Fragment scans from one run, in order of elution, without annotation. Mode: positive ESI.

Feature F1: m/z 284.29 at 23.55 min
197.10, int 999
128.91, int 932
171.04, int 704
168.90, int 670
142.93, int 517
179.13, int 256
153.98, int 218
266.17, int 212
214.12, int 204
256.23, int 185
140.96, int 160
166.96, int 138
128.03, int 133
242.05, int 93
115.00, int 85
130.89, int 84
269.28, int 81
181.96, int 80
198.96, int 72
196.29, int 72
154.99, int 70
156.02, int 69
186.00, int 65
284.34, int 65
104.91, int 50
116.92, int 43
170.02, int 42
226.07, int 41
90.83, int 36
216.15, int 33
255.30, int 31

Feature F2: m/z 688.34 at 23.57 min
615.40, int 999
632.38, int 315
670.51, int 256
614.40, int 224
542.37, int 213
347.17, int 210
373.27, int 204
319.21, int 192
399.24, int 191
441.17, int 182
587.50, int 182
333.26, int 178
385.20, int 178
514.44, int 175
359.23, int 163
371.23, int 159
305.10, int 154
357.18, int 153
331.29, int 152
345.13, int 151
413.29, int 151
349.25, int 148
307.17, int 145
415.30, int 143
549.45, int 137
597.37, int 137
295.16, int 132
343.27, int 129
375.26, int 128
321.15, int 126
281.18, int 124
279.08, int 124
252.06, int 124
387.21, int 123
547.43, int 118
559.39, int 117

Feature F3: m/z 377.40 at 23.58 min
359.20, int 999
289.27, int 612
319.17, int 223
377.26, int 158
333.21, int 152
340.26, int 150
315.31, int 106
321.19, int 105
331.21, int 94
316.94, int 91
367.92, int 85
307.24, int 81
249.25, int 77
220.82, int 73
247.99, int 72
349.31, int 71
317.55, int 69
277.06, int 66
240.84, int 57
218.93, int 56
296.19, int 54
287.80, int 51
341.24, int 49
261.19, int 49
283.78, int 47
303.11, int 46
305.10, int 46
324.23, int 45
273.42, int 42
232.18, int 39
354.65, int 38
278.30, int 37
356.26, int 35
314.48, int 35
320.15, int 34
345.33, int 33

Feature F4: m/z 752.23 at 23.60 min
733.38, int 999
734.64, int 572
649.40, int 336
708.43, int 292
435.22, int 283
677.96, int 278
417.20, int 276
499.20, int 273
625.17, int 273
721.93, int 264
679.44, int 258
522.48, int 257
707.41, int 248
692.33, int 228
665.49, int 227
515.74, int 226
720.60, int 210
723.93, int 206
543.33, int 203
447.45, int 193
371.31, int 185
691.33, int 185
599.36, int 181
293.29, int 180
523.59, int 179
588.20, int 174
438.92, int 167
627.59, int 166
449.34, int 165
573.27, int 161
394.46, int 159
538.66, int 159
355.45, int 159
631.44, int 157
368.28, int 156
497.35, int 155

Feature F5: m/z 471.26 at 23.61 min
398.26, int 999
453.24, int 879
397.39, int 594
257.14, int 448
283.28, int 441
328.25, int 419
268.03, int 369
172.07, int 354
369.13, int 323
284.98, int 322
255.03, int 268
267.17, int 242
383.26, int 238
299.22, int 236
414.99, int 205
270.15, int 178
269.12, int 169
356.15, int 163
266.06, int 155
311.12, int 153
332.26, int 147
193.01, int 146
339.11, int 141
241.14, int 140
384.17, int 140
215.07, int 131
277.26, int 127
340.95, int 120
471.36, int 111
217.16, int 110
412.33, int 109
372.34, int 106
254.18, int 106
297.16, int 105
304.24, int 101
240.45, int 101

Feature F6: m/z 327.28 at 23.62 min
309.17, int 999
299.38, int 793
282.29, int 676
327.14, int 440
253.01, int 385
266.15, int 357
99.00, int 269
295.08, int 244
281.37, int 232
263.89, int 196
132.97, int 191
255.12, int 189
267.22, int 180
291.17, int 180
235.14, int 177
227.34, int 175
268.05, int 175
285.26, int 171
283.27, int 162
276.29, int 160
318.03, int 160
269.01, int 159
188.97, int 155
280.61, int 152
134.78, int 136
197.02, int 136
215.03, int 130
122.94, int 127
249.13, int 127
153.11, int 126
211.10, int 121
312.22, int 116
298.69, int 110
286.17, int 109
251.02, int 105
279.12, int 100

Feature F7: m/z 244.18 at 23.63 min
144.95, int 999
116.89, int 668
188.03, int 624
170.98, int 398
142.86, int 350
130.89, int 286
174.07, int 245
128.96, int 202
216.01, int 191
90.91, int 164
104.90, int 118
202.12, int 108
129.97, int 108
146.00, int 108
127.80, int 95
170.02, int 75
147.95, int 74
159.99, int 73
160.99, int 62
173.23, int 56
132.09, int 52
226.19, int 51
229.03, int 50
156.91, int 43
115.87, int 43
114.91, int 42
147.08, int 41
152.97, int 39
132.99, int 35
158.33, int 32
186.93, int 32

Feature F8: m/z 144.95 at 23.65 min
103.79, int 999
116.97, int 519
144.92, int 300
129.74, int 86
104.99, int 48

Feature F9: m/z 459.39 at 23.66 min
403.34, int 999
441.27, int 980
386.19, int 810
385.34, int 593
330.07, int 537
285.11, int 493
313.12, int 407
257.05, int 368
259.17, int 336
312.18, int 305
269.15, int 303
450.35, int 303
255.23, int 297
245.12, int 259
295.21, int 255
247.10, int 244
329.13, int 243
287.53, int 234
358.26, int 231
243.23, int 229
254.29, int 226
271.06, int 226
215.23, int 225
231.15, int 220
216.99, int 211
431.31, int 205
166.95, int 194
267.01, int 181
423.40, int 180
401.25, int 180
359.52, int 169
165.13, int 169
288.17, int 166
221.03, int 165
219.15, int 162
274.19, int 161

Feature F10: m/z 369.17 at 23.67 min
337.10, int 999
176.88, int 185
207.05, int 125
191.04, int 89
351.14, int 75
295.19, int 55
214.94, int 53
369.17, int 40
160.90, int 36

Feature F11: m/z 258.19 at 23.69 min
144.95, int 999
188.02, int 523
116.94, int 430
171.04, int 332
142.91, int 309
230.07, int 156
202.11, int 104
187.40, int 69
129.94, int 67
127.97, int 62
160.02, int 54
104.91, int 50
240.16, int 50
90.86, int 49
128.95, int 46
152.91, int 43
172.81, int 41
161.01, int 38
169.89, int 38
146.06, int 37
131.07, int 35
157.02, int 34
199.97, int 33

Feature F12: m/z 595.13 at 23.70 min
369.15, int 999
493.25, int 589
193.03, int 401
337.12, int 316
176.97, int 279
461.38, int 158
215.00, int 124
207.03, int 74
391.15, int 70
359.25, int 55
316.14, int 53
471.04, int 52
576.45, int 52
329.16, int 38
300.18, int 38
463.17, int 35
534.52, int 33
537.45, int 32
351.23, int 30

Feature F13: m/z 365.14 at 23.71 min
347.36, int 999
307.20, int 329
243.16, int 325
346.68, int 230
305.29, int 222
365.15, int 182
277.14, int 180
319.19, int 164
291.17, int 163
328.66, int 117
303.20, int 97
306.27, int 94
249.14, int 86
304.10, int 80
208.96, int 75
321.25, int 73
320.23, int 65
355.50, int 64
337.26, int 62
122.96, int 59
289.21, int 59
323.34, int 58
263.12, int 50
191.03, int 49
164.16, int 49
329.47, int 49
349.05, int 48
348.14, int 43
322.47, int 38
253.04, int 37
236.99, int 34
221.06, int 33
178.93, int 33
251.21, int 32
264.98, int 31
160.96, int 30

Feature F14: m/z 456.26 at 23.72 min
264.15, int 999
438.38, int 490
258.20, int 316
246.21, int 83
437.72, int 42
191.11, int 41
175.01, int 38
228.18, int 33
145.03, int 33

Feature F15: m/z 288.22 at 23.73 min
118.93, int 999
181.10, int 645
132.97, int 548
104.86, int 480
116.91, int 466
90.93, int 428
175.04, int 382
130.99, int 378
173.13, int 292
158.95, int 261
270.07, int 242
144.91, int 200
258.02, int 199
200.84, int 181
218.02, int 162
146.99, int 131
288.09, int 114
124.96, int 97
106.82, int 89
180.00, int 86
142.01, int 79
128.88, int 78
92.96, int 78
246.23, int 71
170.99, int 70
166.01, int 68
114.96, int 64
143.89, int 60
187.01, int 55
120.95, int 52
213.94, int 51
242.05, int 50
155.07, int 50
183.11, int 45
170.05, int 45
141.00, int 44

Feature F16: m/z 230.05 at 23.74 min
130.93, int 999
173.97, int 724
129.01, int 668
90.91, int 453
146.02, int 438
157.04, int 331
131.92, int 260
173.25, int 246
202.00, int 226
188.13, int 203
155.91, int 166
115.99, int 139
132.96, int 125
159.99, int 91
127.93, int 86
158.91, int 85
212.07, int 79
147.02, int 76
104.96, int 56
158.12, int 52
187.10, int 48
172.05, int 41
215.14, int 41
114.84, int 41
102.94, int 40
230.16, int 36
118.01, int 35
143.98, int 34
143.02, int 33
200.18, int 32

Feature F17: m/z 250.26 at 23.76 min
166.98, int 999
94.82, int 851
176.99, int 662
108.88, int 414
148.98, int 380
134.89, int 358
80.86, int 323
106.86, int 249
159.07, int 225
92.89, int 222
150.94, int 177
194.08, int 158
120.98, int 150
78.82, int 138
165.92, int 126
152.01, int 121
132.93, int 119
168.02, int 95
117.01, int 89
232.15, int 86
90.93, int 83
142.02, int 77
182.12, int 68
130.99, int 66
73.92, int 65
118.95, int 60
154.03, int 56
127.92, int 49
82.77, int 43
105.07, int 41
250.16, int 40
208.15, int 36
99.88, int 33
76.86, int 32

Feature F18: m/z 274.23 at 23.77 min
200.96, int 999
174.99, int 765
172.97, int 324
158.96, int 316
119.01, int 241
132.94, int 142
139.99, int 122
183.00, int 116
131.01, int 110
256.07, int 97
144.97, int 94
156.05, int 82
116.87, int 77
90.86, int 69
147.03, int 51
135.03, int 49
218.17, int 49
104.95, int 48
203.08, int 37
127.97, int 36
154.86, int 33

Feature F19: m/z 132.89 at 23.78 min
104.92, int 999
132.93, int 420
90.84, int 398
88.90, int 140
117.99, int 58
111.94, int 53

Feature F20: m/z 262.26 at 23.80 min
174.98, int 999
148.97, int 535
132.93, int 257
146.98, int 156
106.91, int 82
93.00, int 75
244.20, int 60
120.98, int 59
206.14, int 49
87.95, int 48
156.04, int 43
179.92, int 40
90.88, int 35
105.01, int 35
80.95, int 35
118.90, int 32
191.89, int 31

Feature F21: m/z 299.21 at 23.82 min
268.27, int 999
281.10, int 869
254.18, int 727
199.10, int 593
98.96, int 476
238.16, int 464
253.21, int 390
282.26, int 331
299.09, int 324
271.16, int 314
116.90, int 168
256.18, int 162
263.17, int 159
223.41, int 145
245.24, int 140
239.07, int 117
284.62, int 113
99.88, int 107
123.03, int 101
257.25, int 97
210.71, int 96
197.16, int 88
241.07, int 77
266.04, int 77
213.02, int 68
148.92, int 68
283.14, int 67
270.39, int 62
106.86, int 54
289.75, int 53
240.22, int 52
243.17, int 50
265.20, int 48
200.97, int 47
255.17, int 46
146.89, int 46

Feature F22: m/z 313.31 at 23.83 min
295.24, int 999
268.35, int 871
313.05, int 822
255.23, int 412
252.13, int 399
282.22, int 344
181.00, int 342
285.15, int 296
296.45, int 260
182.89, int 232
195.09, int 174
251.27, int 147
276.82, int 145
122.94, int 142
271.30, int 124
256.83, int 124
237.19, int 119
239.14, int 99
253.17, int 98
155.03, int 98
267.14, int 97
197.08, int 95
257.59, int 94
221.00, int 93
231.05, int 75
272.03, int 70
136.96, int 70
199.12, int 67
235.42, int 67
225.03, int 66
127.07, int 57
94.88, int 56
212.69, int 56
215.06, int 54
218.05, int 54
135.13, int 54

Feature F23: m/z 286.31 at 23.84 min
198.97, int 999
130.94, int 783
173.03, int 654
170.97, int 445
116.90, int 436
216.13, int 317
157.00, int 187
129.02, int 159
144.97, int 138
154.04, int 116
258.23, int 87
181.08, int 83
147.92, int 83
268.12, int 69
201.14, int 66
142.99, int 62
169.91, int 41
132.95, int 38
241.27, int 37
188.05, int 36
257.14, int 36
104.91, int 35
90.89, int 34
114.89, int 32
202.16, int 32
286.04, int 32
142.28, int 31
244.15, int 30

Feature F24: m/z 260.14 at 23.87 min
172.94, int 999
147.04, int 924
144.94, int 769
159.03, int 548
130.94, int 547
185.99, int 526
161.04, int 520
186.94, int 512
190.05, int 471
242.12, int 456
204.04, int 423
118.85, int 395
104.96, int 369
260.15, int 361
232.06, int 355
216.19, int 291
116.94, int 241
146.18, int 240
142.91, int 232
158.16, int 194
90.98, int 190
132.91, int 173
143.92, int 165
127.89, int 149
180.12, int 147
139.97, int 143
189.09, int 131
218.07, int 126
162.02, int 93
214.10, int 91
176.05, int 89
172.02, int 88
245.24, int 81
215.34, int 77
163.19, int 71
120.99, int 68

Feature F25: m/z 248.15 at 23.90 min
148.98, int 999
165.98, int 533
147.07, int 380
142.03, int 325
175.07, int 304
106.98, int 268
92.90, int 231
167.16, int 215
120.96, int 135
132.94, int 127
104.89, int 86
85.89, int 77
220.11, int 68
80.92, int 64
78.88, int 63
248.10, int 57
160.94, int 50
230.18, int 47
194.18, int 46
90.88, int 44
168.14, int 41
156.85, int 41
118.90, int 37
99.85, int 35
201.99, int 34
192.07, int 33
207.08, int 32

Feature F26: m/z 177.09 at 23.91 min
148.88, int 999
130.85, int 523
159.03, int 242
121.03, int 157
102.83, int 149
134.91, int 119
106.97, int 56
176.92, int 42

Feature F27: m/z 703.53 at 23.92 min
630.38, int 999
703.63, int 882
685.49, int 726
615.50, int 505
647.45, int 413
335.17, int 378
588.47, int 355
602.14, int 349
633.48, int 346
442.26, int 343
542.35, int 325
347.25, int 321
400.42, int 314
643.64, int 313
385.27, int 313
564.40, int 300
333.29, int 280
629.51, int 270
349.25, int 269
616.51, int 260
360.37, int 259
307.24, int 259
543.44, int 257
374.30, int 248
515.32, int 243
273.09, int 239
373.16, int 234
441.27, int 234
253.04, int 233
372.32, int 229
280.23, int 229
346.26, int 227
319.14, int 212
413.37, int 209
334.35, int 202
295.08, int 202

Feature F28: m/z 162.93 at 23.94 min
104.84, int 999
106.86, int 205
134.94, int 167
120.91, int 163
144.90, int 147
130.94, int 106
163.05, int 67
90.86, int 39

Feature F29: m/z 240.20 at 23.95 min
182.99, int 999
108.97, int 923
94.89, int 811
240.16, int 718
170.05, int 377
222.13, int 246
82.88, int 184
80.89, int 178
122.86, int 154
198.98, int 106
184.14, int 93
211.99, int 85
180.00, int 83
84.94, int 77
165.09, int 63
197.21, int 56
96.85, int 53
153.05, int 53
194.20, int 52
168.47, int 49
121.02, int 48
198.26, int 46
137.21, int 45
204.24, int 44
166.92, int 43
70.91, int 42
199.83, int 40
177.94, int 33
223.08, int 32
98.93, int 31
136.26, int 30

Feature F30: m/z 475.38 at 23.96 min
457.32, int 999
402.36, int 882
301.31, int 730
273.06, int 494
374.18, int 469
283.18, int 440
329.22, int 434
439.10, int 364
287.14, int 351
261.07, int 292
417.35, int 252
245.14, int 247
429.38, int 236
285.41, int 234
419.25, int 218
257.20, int 212
346.22, int 210
336.28, int 204
259.24, int 202
331.16, int 202
311.21, int 199
415.35, int 183
447.52, int 166
320.36, int 164
384.45, int 164
475.26, int 163
303.24, int 160
233.06, int 160
242.30, int 153
458.57, int 151
309.22, int 149
425.72, int 147
192.93, int 141
345.32, int 137
254.97, int 136
280.84, int 136

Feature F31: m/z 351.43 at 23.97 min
315.10, int 999
333.41, int 453
323.31, int 401
278.09, int 366
308.20, int 310
291.28, int 306
293.27, int 306
252.16, int 216
307.51, int 207
277.17, int 183
332.80, int 173
295.30, int 163
250.09, int 161
249.21, int 149
251.09, int 142
319.08, int 129
235.13, int 109
294.23, int 107
301.31, int 107
263.11, int 106
245.13, int 100
351.27, int 100
270.84, int 98
265.86, int 95
342.45, int 94
336.14, int 92
266.94, int 92
334.18, int 89
309.18, int 87
268.15, int 84
306.41, int 84
279.11, int 80
292.59, int 79
305.25, int 77
282.34, int 75
264.65, int 73

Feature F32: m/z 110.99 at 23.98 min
90.22, int 999
68.82, int 132
99.21, int 128
110.94, int 56
92.90, int 46
91.01, int 40

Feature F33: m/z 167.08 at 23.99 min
152.07, int 999
148.97, int 745
67.83, int 635
56.92, int 470
94.86, int 399
124.99, int 383
138.99, int 369
122.97, int 365
120.96, int 330
110.92, int 301
108.89, int 211
106.90, int 201
125.86, int 144
99.88, int 144
67.05, int 130
65.84, int 130
166.99, int 102
123.96, int 74
112.00, int 70
96.84, int 57
110.07, int 57
101.94, int 53
70.79, int 47
93.82, int 44
98.98, int 39
139.62, int 34

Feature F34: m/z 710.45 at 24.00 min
583.35, int 999
543.36, int 437
609.45, int 426
547.39, int 279
481.43, int 233
444.29, int 225
378.21, int 194
507.34, int 190
569.53, int 167
510.39, int 166
606.47, int 164
682.51, int 144
595.46, int 141
529.31, int 141
533.34, int 139
646.54, int 106
493.36, int 100
637.34, int 88
545.44, int 83
479.35, int 82
430.41, int 75
519.42, int 74
581.48, int 73
567.36, int 70
505.35, int 68
541.28, int 63
403.28, int 60
501.48, int 58
531.39, int 57
470.41, int 56
496.38, int 55
482.39, int 50
453.48, int 48
710.56, int 47
544.41, int 45
467.05, int 45

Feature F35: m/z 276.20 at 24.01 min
134.97, int 999
120.99, int 905
194.13, int 729
141.97, int 637
174.97, int 603
177.12, int 567
92.96, int 476
161.07, int 437
202.89, int 436
165.99, int 420
132.88, int 367
167.07, int 350
94.83, int 311
106.88, int 292
90.85, int 286
146.97, int 277
118.85, int 262
185.07, int 211
85.81, int 150
108.95, int 146
127.91, int 141
104.97, int 133
168.05, int 123
78.87, int 106
80.94, int 105
206.17, int 101
220.16, int 98
158.93, int 90
248.23, int 88
154.04, int 86
99.87, int 86
109.95, int 85
192.03, int 83
142.99, int 76
149.04, int 62
180.02, int 60

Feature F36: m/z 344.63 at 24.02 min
308.24, int 999
316.65, int 423
307.53, int 325
294.18, int 276
283.32, int 246
271.21, int 231
257.72, int 149
317.34, int 118
295.27, int 116
335.48, int 108
327.18, int 108
258.88, int 104
261.14, int 93
243.23, int 88
284.36, int 65
282.26, int 63
293.11, int 62
266.05, int 62
303.17, int 59
326.15, int 58
330.00, int 57
204.29, int 56
285.19, int 55
260.12, int 51
324.17, int 48
299.29, int 47
220.35, int 46
273.29, int 45
267.18, int 43
255.20, int 41
144.57, int 41
245.12, int 40
257.03, int 39
287.15, int 39
310.13, int 39
306.31, int 39

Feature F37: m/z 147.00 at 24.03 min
105.79, int 999
119.00, int 603
104.84, int 346
90.86, int 150
146.97, int 113
128.93, int 50

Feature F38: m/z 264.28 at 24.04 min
180.99, int 999
177.02, int 442
94.83, int 331
106.90, int 183
108.90, int 183
149.03, int 175
191.05, int 164
194.13, int 162
92.91, int 133
134.94, int 130
120.94, int 123
246.17, int 115
179.94, int 102
165.86, int 99
158.94, int 97
151.04, int 96
80.97, int 94
132.89, int 70
111.94, int 69
87.94, int 68
78.86, int 66
125.06, int 66
90.80, int 61
130.99, int 59
264.02, int 57
208.15, int 55
146.87, int 53
116.94, int 52
182.09, int 49
118.91, int 48
152.07, int 48
156.00, int 46
196.18, int 37
236.20, int 37
206.11, int 33
142.05, int 31

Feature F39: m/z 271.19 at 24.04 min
253.13, int 999
243.10, int 585
211.04, int 466
240.20, int 396
235.02, int 290
225.12, int 285
172.93, int 162
254.17, int 149
169.00, int 135
197.08, int 122
183.07, int 120
171.06, int 110
201.19, int 107
157.00, int 106
161.03, int 98
209.13, int 94
215.07, int 92
147.03, int 81
229.11, int 80
145.04, int 78
130.92, int 77
184.89, int 67
271.13, int 66
142.93, int 62
159.04, int 62
133.05, int 59
155.01, int 56
193.07, int 55
121.08, int 54
181.04, int 52
207.15, int 51
199.12, int 50
118.97, int 40
227.03, int 39
189.11, int 38
190.99, int 35

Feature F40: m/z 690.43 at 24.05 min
616.45, int 999
617.47, int 663
633.31, int 590
588.52, int 445
543.36, int 422
347.24, int 374
634.44, int 331
615.50, int 298
344.12, int 284
672.47, int 271
322.18, int 259
442.30, int 253
400.34, int 252
348.24, int 235
415.31, int 232
333.30, int 230
319.20, int 217
548.53, int 217
321.22, int 216
373.18, int 215
372.17, int 212
375.24, int 207
550.42, int 200
359.27, int 199
397.45, int 196
334.14, int 192
387.19, int 190
295.12, int 188
309.15, int 188
350.25, int 188
374.23, int 187
470.29, int 187
345.21, int 187
443.36, int 181
361.25, int 177
281.06, int 177

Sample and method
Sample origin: Echinacea purpurea
Instrument: LTQ XL
Sample: material: root extract
Dataset: Analysis of botanicals and botanical supplements by LC-MS/MS-based molecular networking: approaches for annotating plant metabolites and authentication
Repository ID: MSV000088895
